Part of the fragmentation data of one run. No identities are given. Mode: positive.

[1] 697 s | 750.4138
High, >30%: 226.951, 709.380, 710.384, 711.383, 712.398. Mid, 5-30%: 298.915, 406.952, 709.823, 712.369, 712.379.

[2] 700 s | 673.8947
High, >30%: 158.961, 200.954, 226.952, 265.963, 336.926, 362.923. Mid, 5-30%: 201.965, 268.971, 333.951, 430.915.

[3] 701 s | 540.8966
High, >30%: 158.965, 200.952. Mid, 5-30%: 122.948, 129.987, 197.082, 197.983, 226.949, 265.951, 381.224, 539.370.

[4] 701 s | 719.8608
High, >30%: 226.951. Mid, 5-30%: 227.955, 265.962, 310.934, 362.930, 379.926, 401.938, 447.405, 447.892, 448.863.

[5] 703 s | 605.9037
High, >30%: 158.964, 200.952, 226.951, 265.964. Mid, 5-30%: 129.984, 172.119, 242.932, 243.925, 294.936, 541.374.

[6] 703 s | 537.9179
High, >30%: 129.987, 200.956, 226.952, 265.966. Mid, 5-30%: 158.959, 160.973, 242.929, 270.914, 333.955, 336.928.

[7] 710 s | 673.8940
High, >30%: 200.953, 226.952, 265.964. Mid, 5-30%: 165.090, 266.973, 336.924, 362.928, 468.935, 498.911, 670.599.

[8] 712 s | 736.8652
High, >30%: 226.948, 362.924, 430.908. Mid, 5-30%: 364.919, 432.916, 498.898, 566.886, 634.869, 635.861, 702.851.

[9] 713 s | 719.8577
High, >30%: 226.948. Mid, 5-30%: 158.961, 242.921, 243.938, 265.956, 310.991, 362.917, 430.910, 469.921, 472.898.

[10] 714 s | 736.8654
High, >30%: 226.946, 362.927. Mid, 5-30%: 158.962, 242.918, 294.930, 430.909, 498.886, 566.886, 634.865, 702.868.

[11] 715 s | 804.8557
High, >30%: 226.953, 362.928, 430.921, 498.910. Mid, 5-30%: 158.963, 228.961, 294.939, 446.457, 532.954, 702.851.

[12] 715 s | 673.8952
High, >30%: 200.955, 226.952, 265.964, 336.931, 404.919. Mid, 5-30%: 197.976, 303.026, 362.929, 401.946, 430.926.

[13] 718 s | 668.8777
High, >30%: 226.962, 362.940, 430.930, 498.922, 566.922. Mid, 5-30%: 158.971, 294.955, 567.892, 634.944, 667.332.

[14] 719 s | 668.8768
High, >30%: 226.967, 362.951, 430.942. Mid, 5-30%: 158.970, 164.914, 363.952, 498.937, 499.930, 566.930, 634.919.

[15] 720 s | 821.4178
High, >30%: 226.965, 685.483, 686.484. Mid, 5-30%: 158.974, 362.956, 379.928, 401.958, 430.934, 488.909, 687.498.

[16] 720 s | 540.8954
High, >30%: 158.970, 200.966, 226.968. Mid, 5-30%: 106.954, 129.995, 130.997, 135.014, 182.905, 227.957, 366.917.

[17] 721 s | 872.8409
High, >30%: 226.970, 430.951. Mid, 5-30%: 158.978, 242.954, 362.955, 566.931, 583.935, 634.928, 685.488, 770.906.

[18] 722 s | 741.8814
High, >30%: 158.974, 200.971, 226.976, 265.990, 336.964. Mid, 5-30%: 401.978, 404.956, 421.949, 430.958, 537.972.

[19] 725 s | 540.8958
High, >30%: 200.981. Mid, 5-30%: 158.981, 164.096, 176.092, 201.984, 202.012, 226.981, 291.199, 367.238, 375.994.

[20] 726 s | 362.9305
High, >30%: 158.990, 226.986. Mid, 5-30%: 90.990, 176.995, 230.098, 231.101, 232.093, 240.096, 242.089, 265.233.

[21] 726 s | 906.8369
High, >30%: 226.988, 362.984, 430.982, 498.978, 566.979. Mid, 5-30%: 227.989, 294.981, 431.985, 634.977, 770.959.

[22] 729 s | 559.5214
High, >30%: 158.993, 216.967, 226.997. Mid, 5-30%: 199.162, 228.007, 247.176, 336.300, 345.280, 389.260, 444.020.

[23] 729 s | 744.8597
High, >30%: 226.994, 336.997, 404.990, 430.999. Mid, 5-30%: 200.992, 266.011, 375.193, 470.021, 473.002, 542.011.

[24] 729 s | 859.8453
High, >30%: 226.995. Mid, 5-30%: 295.001, 334.012, 362.997, 430.996, 499.995, 609.023, 703.009, 855.913, 856.924.

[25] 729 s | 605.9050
High, >30%: 130.011, 200.992, 226.994, 266.014. Mid, 5-30%: 158.996, 249.204, 267.176, 301.270, 336.996, 338.421.

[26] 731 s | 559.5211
High, >30%: 158.994, 218.965, 227.000. Mid, 5-30%: 158.885, 216.972, 269.045, 319.302, 352.979, 354.018, 434.988.

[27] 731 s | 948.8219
High, >30%: 227.001, 431.003. Mid, 5-30%: 414.312, 609.022, 610.007, 674.008, 674.041, 677.018, 741.997, 813.016.

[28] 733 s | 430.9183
High, >30%: 158.986, 226.981. Mid, 5-30%: 90.989, 159.990, 200.025, 429.380. Low, <5%: 161.025, 162.958, 227.052, 253.187.

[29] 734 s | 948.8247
High, >30%: 226.986. Mid, 5-30%: 158.989, 242.961, 430.975, 498.988, 540.973, 559.581, 566.989, 673.984, 882.941.

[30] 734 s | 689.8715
High, >30%: 226.981, 352.942, 362.979, 420.942, 430.970, 608.955. Mid, 5-30%: 271.024, 336.975, 472.973, 686.658.

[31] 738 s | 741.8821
High, >30%: 158.964, 226.953, 265.964, 336.929, 430.911. Mid, 5-30%: 129.986, 175.016, 200.954, 362.924, 469.925.

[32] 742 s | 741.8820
High, >30%: 200.962, 226.958, 242.934, 265.975, 266.975, 294.951, 336.942, 404.924, 430.932. Mid, 5-30%: 437.209.

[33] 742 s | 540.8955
High, >30%: 158.966, 200.960, 226.955. Mid, 5-30%: 106.956, 129.990, 134.025, 139.062, 160.916, 270.982, 336.941.

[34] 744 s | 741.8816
High, >30%: 158.974, 200.963, 226.963, 265.975, 336.946, 362.946, 404.936, 498.921. Mid, 5-30%: 430.945, 469.945.

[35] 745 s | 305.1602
High, >30%: 212.259, 260.147, 262.154, 289.133, 290.207.

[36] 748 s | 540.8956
High, >30%: 158.979, 200.969, 226.966. Mid, 5-30%: 129.998, 135.010, 232.073, 267.980, 269.040, 277.174, 336.961.

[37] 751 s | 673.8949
High, >30%: 158.983, 200.974, 226.975, 265.993, 336.965. Mid, 5-30%: 130.005, 268.975, 362.965, 391.363, 404.954.

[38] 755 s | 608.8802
High, >30%: 200.982, 226.984, 266.003, 336.977, 404.982. Mid, 5-30%: 193.110, 271.014, 309.761, 362.975, 401.996.

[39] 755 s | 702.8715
High, >30%: 226.989. Mid, 5-30%: 158.989, 227.988, 294.986, 362.986, 430.983.

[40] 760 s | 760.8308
High, >30%: 226.997, 362.996. Mid, 5-30%: 158.997, 216.960, 336.995, 349.988, 354.961, 420.966, 430.989, 473.008.

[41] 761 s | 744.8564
High, >30%: 226.995, 363.001, 404.995, 431.000, 473.002. Mid, 5-30%: 200.993, 402.016, 470.022, 475.031, 567.003.

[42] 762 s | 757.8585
High, >30%: 226.996, 430.999, 488.966. Mid, 5-30%: 227.996, 294.995, 362.995, 363.023, 420.965, 541.991, 556.975.

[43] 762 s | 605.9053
High, >30%: 158.996, 198.012, 200.991, 226.995, 266.013. Mid, 5-30%: 130.011, 174.978, 242.970, 336.981, 438.951.

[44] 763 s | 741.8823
High, >30%: 226.998, 266.017, 336.991, 402.013, 404.999, 472.994. Mid, 5-30%: 200.991, 362.991, 431.007, 470.033.

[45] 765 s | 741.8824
High, >30%: 158.997, 226.997, 266.015, 336.995, 363.001. Mid, 5-30%: 200.997, 243.990, 334.020, 404.995, 430.999.

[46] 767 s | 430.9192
High, >30%: 158.995, 226.998. Mid, 5-30%: 90.994, 160.000. Low, <5%: 228.992, 229.267, 250.168, 297.188, 362.300, 363.308.

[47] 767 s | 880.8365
High, >30%: 226.996, 431.008. Mid, 5-30%: 363.003, 541.005, 606.018, 606.053, 674.011, 676.989, 771.013, 839.003.

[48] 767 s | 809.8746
High, >30%: 226.996, 336.997, 363.000, 402.019, 404.990, 431.009. Mid, 5-30%: 228.003, 242.971, 266.018, 470.018.

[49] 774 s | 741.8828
High, >30%: 200.996, 227.000, 266.016, 336.994, 363.002, 405.000, 431.001. Mid, 5-30%: 130.013, 402.022, 473.012.

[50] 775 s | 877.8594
High, >30%: 226.998, 363.002. Mid, 5-30%: 266.022, 336.998, 402.025, 431.005, 470.013, 473.007, 538.051, 609.015.

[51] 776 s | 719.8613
High, >30%: 226.998. Mid, 5-30%: 158.999, 243.991, 266.021, 294.992, 363.000, 363.247, 378.990, 473.023, 579.024.

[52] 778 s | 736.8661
High, >30%: 227.000, 431.005, 499.002. Mid, 5-30%: 158.998, 228.001, 363.003, 567.010, 568.015, 635.009, 703.015.

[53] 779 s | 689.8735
High, >30%: 158.998, 226.999, 363.004, 420.968. Mid, 5-30%: 266.020, 283.176, 473.001, 488.959, 541.012, 687.596.

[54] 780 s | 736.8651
High, >30%: 227.005, 363.012, 431.012. Mid, 5-30%: 158.999, 295.009, 364.017, 499.022, 567.022, 635.021, 703.021.

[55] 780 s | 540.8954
High, >30%: 201.001, 227.009. Mid, 5-30%: 130.017, 159.000, 268.323, 277.245, 337.004, 447.409, 501.450, 537.760.

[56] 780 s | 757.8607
High, >30%: 159.000, 227.005, 363.008, 431.022. Mid, 5-30%: 266.024, 420.988, 473.016, 541.002, 609.030, 703.040.

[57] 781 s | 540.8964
High, >30%: 159.009, 201.009. Mid, 5-30%: 130.025, 135.038, 174.984, 198.031, 203.013, 203.127, 221.019, 311.249.

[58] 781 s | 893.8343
High, >30%: 159.010, 227.016, 228.016, 431.039. Mid, 5-30%: 295.023, 363.027, 364.034, 625.028, 693.023, 761.048.

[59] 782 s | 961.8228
High, >30%: 227.016, 363.031, 703.071. Mid, 5-30%: 165.134, 295.028, 431.039, 567.051, 588.730, 670.395, 829.039.

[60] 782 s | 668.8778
High, >30%: 227.027, 363.048, 431.054. Mid, 5-30%: 159.017, 228.034, 295.035, 364.056, 499.070, 567.078, 635.082.

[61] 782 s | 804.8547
High, >30%: 159.014, 227.025, 363.048, 431.054. Mid, 5-30%: 364.049, 499.064, 567.080, 635.092, 703.104, 771.110.

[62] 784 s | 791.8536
High, >30%: 227.038, 431.081. Mid, 5-30%: 159.023, 201.034, 295.050, 363.065, 473.080, 499.085, 499.097, 609.122.

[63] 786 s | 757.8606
High, >30%: 227.047. Mid, 5-30%: 323.865, 363.081, 431.092, 489.085, 499.110, 609.122, 635.151, 677.144, 755.787.

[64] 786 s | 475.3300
High, >30%: 201.040, 227.056. Mid, 5-30%: 130.048, 168.911, 175.030, 251.063, 251.278, 405.341, 473.469, 473.539.

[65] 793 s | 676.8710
High, >30%: 200.952, 226.951, 336.925. Mid, 5-30%: 158.964, 227.956, 242.924, 268.946, 310.935, 362.928, 404.914.

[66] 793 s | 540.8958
High, >30%: 158.965, 200.951, 226.949. Mid, 5-30%: 129.988, 140.140, 242.924, 242.949, 270.988, 306.890, 362.931.

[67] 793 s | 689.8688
High, >30%: 226.951, 472.898. Mid, 5-30%: 242.918, 268.939, 336.928, 352.910, 404.914, 430.915, 431.926, 540.897.

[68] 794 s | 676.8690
High, >30%: 226.953, 242.926, 336.928, 362.926, 378.902, 404.917, 430.914, 498.904. Mid, 5-30%: 158.961, 472.901.

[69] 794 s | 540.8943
High, >30%: 158.964, 200.954, 226.951. Mid, 5-30%: 124.946, 156.943, 201.955, 242.922, 262.927, 288.920, 306.896.

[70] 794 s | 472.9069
High, >30%: 106.952, 158.962, 200.952, 226.950. Mid, 5-30%: 129.990, 174.960, 200.062, 220.926, 220.946, 227.957.

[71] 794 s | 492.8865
High, >30%: 220.934, 288.922. Mid, 5-30%: 90.979, 158.964, 164.938, 221.935, 262.927, 272.905, 403.898, 491.306.

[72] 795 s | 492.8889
High, >30%: 220.934, 288.923. Mid, 5-30%: 135.003, 150.999, 158.964, 222.929, 226.947, 278.885, 350.819, 350.886.

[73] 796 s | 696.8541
High, >30%: 288.923. Mid, 5-30%: 145.876, 158.967, 226.950, 290.922, 356.909, 362.921, 424.901, 486.873, 696.854.

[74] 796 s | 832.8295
High, >30%: 226.952, 288.920, 356.911, 424.900. Mid, 5-30%: 158.957, 242.931, 362.929, 372.884, 398.908, 764.832.

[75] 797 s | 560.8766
High, >30%: 220.938, 288.920. Mid, 5-30%: 262.926, 272.938, 307.886, 324.895, 350.893, 418.877, 418.939, 498.857.

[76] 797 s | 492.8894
High, >30%: 220.934, 288.920. Mid, 5-30%: 158.963, 221.938, 232.918, 251.988, 287.867, 326.090, 412.911, 422.842.

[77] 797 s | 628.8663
High, >30%: 226.951, 288.921. Mid, 5-30%: 158.968, 220.931, 242.938, 289.919, 424.898, 425.897, 486.871, 495.360.

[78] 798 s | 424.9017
High, >30%: 214.918, 220.935, 250.937. Mid, 5-30%: 158.967, 160.922, 207.889, 232.931, 233.933, 288.928, 359.055.

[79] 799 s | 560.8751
High, >30%: 220.931, 288.922, 350.887. Mid, 5-30%: 158.962, 226.948, 249.894, 282.904, 354.904, 435.158, 538.869.

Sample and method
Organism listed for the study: Scleractinia
MS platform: maXis
Preparation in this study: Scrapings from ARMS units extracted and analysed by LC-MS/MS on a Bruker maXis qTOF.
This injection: method: maXis qTOF LC-MS; setting: coral reef with pH gradient, Papua New Guinea; material: ARMS unit scrapings
Study: Papua New Guinea pH gradient ARMS
